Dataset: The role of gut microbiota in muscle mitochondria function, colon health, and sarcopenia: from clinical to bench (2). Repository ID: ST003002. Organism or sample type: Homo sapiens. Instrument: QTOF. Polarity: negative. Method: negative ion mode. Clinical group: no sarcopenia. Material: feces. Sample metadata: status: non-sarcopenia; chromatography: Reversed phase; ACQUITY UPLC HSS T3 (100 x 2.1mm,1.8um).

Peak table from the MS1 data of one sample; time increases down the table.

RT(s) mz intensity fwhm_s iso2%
443 652.228 4.8e2 3 -
443 413.199 4.2e2 4 -
443 539.356 3.9e2 2 -
443 449.290 1.4e3 3 -
443 550.110 9.1e2 3 -
443 552.107 7.6e2 3 -
443 779.544 6.8e2 2 -
443 452.265 6.2e2 3 -
443 225.069 4.8e2 53 -
443 493.313 3.8e2 10 -
443 485.257 3.4e2 2 -
443 447.227 3.2e2 2 -
443 449.199 3.2e2 4 -
444 474.245 5.2e2 3 -
444 441.283 3.9e2 3 -
444 483.287 3.8e2 4 -
444 465.319 8.1e2 5 -
445 618.224 8.7e2 4 -
445 658.215 8.3e2 3 -
445 413.166 6.7e2 3 -
445 447.310 6.4e2 5 -
445 595.221 5.6e2 2 -
445 709.140 4.9e2 2 -
445 636.233 4.4e2 2 -
445 700.101 4.1e2 2 -
445 671.206 6.1e2 3 -
446 698.104 6.5e2 3 -
447 539.233 3.3e2 3 -
447 541.316 2.8e2 3 -
447 448.234 1.1e3 3 -
447 370.186 5.0e2 2 -
447 511.234 4.2e2 9 -
447 467.278 3.1e2 12 -
447 556.119 2.9e2 2 -
448 454.280 1.3e3 3 -
448 487.270 4.1e2 2 -
448 197.962 3.3e2 10 -
448 552.124 8.8e2 3 -
448 554.122 7.6e2 3 -
448 201.802 6.8e2 66 -
448 473.286 6.5e2 4 -
448 430.262 5.7e2 2 -
448 193.816 3.8e2 7 -
448 529.205 3.5e2 2 -
448 652.228 3.0e2 2 -
449 784.577 7.8e2 3 -
449 493.351 6.4e2 3 -
449 469.308 6.2e2 2 -
449 399.184 4.9e2 11 -
449 117.020 3.5e2 6 -
450 500.126 8.7e2 3 -
450 164.836 8.6e2 67 -
450 527.147 5.5e2 2 -
450 509.216 3.4e2 3 -
450 550.110 8.2e2 3 -
450 485.256 8.1e2 4 -
450 241.793 8.0e2 43 -
450 571.177 6.4e2 3 -
451 525.250 9.7e2 4 -
451 447.228 9.5e2 3 -
451 552.110 7.7e2 3 -
451 801.526 7.6e2 2 -
451 525.333 5.2e2 3 -
451 511.324 4.7e2 35 -
451 550.231 3.1e2 3 -
451 465.285 2.8e2 3 -
451 279.767 2.8e2 3 -
451 489.357 1.2e3 3 -
451 205.014 7.6e2 3 -
451 552.351 4.5e2 3 -
451 132.900 3.8e2 10 -
452 436.159 6.6e2 3 -
452 493.222 5.8e2 5 -
452 397.198 4.5e2 4 -
452 141.868 4.2e2 3 -
452 137.892 3.4e2 10 -
452 287.223 2.9e2 2 -
452 547.258 2.6e2 3 -
452 277.770 2.5e2 3 -
452 239.084 3.3e2 3 -
453 424.245 9.7e2 4 -
453 736.380 8.9e2 4 -
453 556.218 3.9e2 7 -
453 573.192 3.7e2 5 -
453 476.261 9.0e2 3 -
453 552.123 8.3e2 2 -
453 169.159 6.1e2 39 -
453 516.147 3.9e2 2 -
454 554.121 9.4e2 3 -
454 473.287 7.3e2 3 -
454 270.974 2.7e2 6 -
454 493.140 5.8e2 2 -
455 488.236 1.3e3 3 -
455 436.336 1.2e3 3 -
455 195.933 6.4e2 8 -
455 499.323 5.4e2 4 -
456 225.926 1.5e3 7 -
456 239.128 1.5e3 3 -
456 211.946 5.6e2 4 -
456 395.278 4.9e2 2 -
456 417.321 4.1e2 6 -
457 511.271 1.0e3 7 -
457 195.139 5.0e2 3 -
457 650.865 3.0e2 10 -
457 171.104 3.1e2 3 -
457 284.103 3.0e2 3 -
457 538.206 2.7e2 5 -
458 265.180 5.7e2 2 -
458 529.866 3.5e2 14 -
458 513.217 3.1e2 2 -
458 509.222 9.5e2 4 -
458 471.269 7.5e2 2 -
458 550.109 5.5e2 4 -
458 524.171 3.7e2 2 -
458 178.834 3.5e2 5 -
458 117.020 3.3e2 3 -
458 137.892 2.9e2 7 -
458 141.867 2.9e2 4 -
459 427.245 1.1e3 3 -
459 485.256 8.6e2 4 -
459 227.201 7.1e2 4 -
459 801.526 4.8e2 2 -
459 132.900 4.5e2 8 -
459 390.173 3.6e2 2 -
459 573.175 2.9e2 5 -
459 474.245 1.3e3 4 -
459 573.239 1.3e3 4 -
459 657.168 1.1e3 3 -
459 636.233 6.0e2 3 -
459 541.161 5.3e2 3 -
459 239.083 3.2e2 4 -
459 547.257 2.9e2 3 -
460 447.227 7.5e2 4 -
460 552.107 5.8e2 4 -
460 671.236 5.0e2 2 -
460 571.179 4.3e2 4 -
460 176.837 3.9e2 40 -
460 211.000 3.3e2 10 -
460 768.862 3.3e2 9 -
461 499.308 4.5e2 5 -
461 97.932 2.9e2 7 -
461 417.320 2.6e2 5 -
462 736.379 5.8e2 4 -
462 493.223 3.1e2 4 -
462 487.340 2.8e2 2 -
463 469.308 5.6e2 5 -
463 592.208 3.8e2 2 -
463 449.172 1.6e3 3 45
463 571.223 9.8e2 3 -
463 634.218 6.3e2 3 -
463 529.212 5.4e2 2 -
464 59.015 1.0e3 7 -
464 376.234 8.4e2 3 -
464 198.907 5.1e2 26 -
464 194.928 4.3e2 27 -
464 453.117 3.8e2 6 -
464 239.084 3.0e2 4 -
464 222.952 1.1e3 54 -
464 349.214 6.0e2 2 -
464 500.334 5.1e2 3 -
465 437.341 1.2e3 3 -
465 499.326 9.5e2 4 -
465 509.255 8.9e2 8 -
465 119.947 3.4e2 17 -
465 436.245 8.6e2 3 -
465 472.311 3.4e2 2 -
466 193.815 3.6e2 4 -
466 449.323 4.7e2 3 -
466 215.165 3.6e2 5 -
466 485.287 3.3e2 3 -
467 493.293 6.6e2 66 -
467 178.834 3.3e2 9 -
467 493.354 1.2e3 8 -
467 423.230 1.2e3 3 44
467 483.287 7.5e2 6 -
467 510.305 5.9e2 5 -
467 483.242 4.3e2 3 -
467 472.231 4.0e2 3 -
467 556.349 3.8e2 2 -
467 550.092 3.8e2 2 -
467 469.255 3.8e2 3 -
467 770.861 2.7e2 10 -
468 243.790 6.0e2 24 -
468 548.094 3.9e2 2 -
468 511.313 3.7e2 9 -
468 634.219 5.7e2 2 -
468 97.932 4.1e2 6 -
468 171.103 3.1e2 10 -
468 194.083 2.9e2 2 -
468 229.129 2.3e2 4 -
469 451.215 1.6e3 10 -
469 516.306 2.7e2 6 -
469 270.974 3.4e2 14 -
469 102.924 3.1e2 3 -
469 545.314 3.0e2 3 -
470 349.214 6.8e2 3 -
470 376.233 4.9e2 2 -
471 211.946 6.6e2 17 -
471 498.295 4.6e2 13 -
471 146.966 1.3e3 67 -
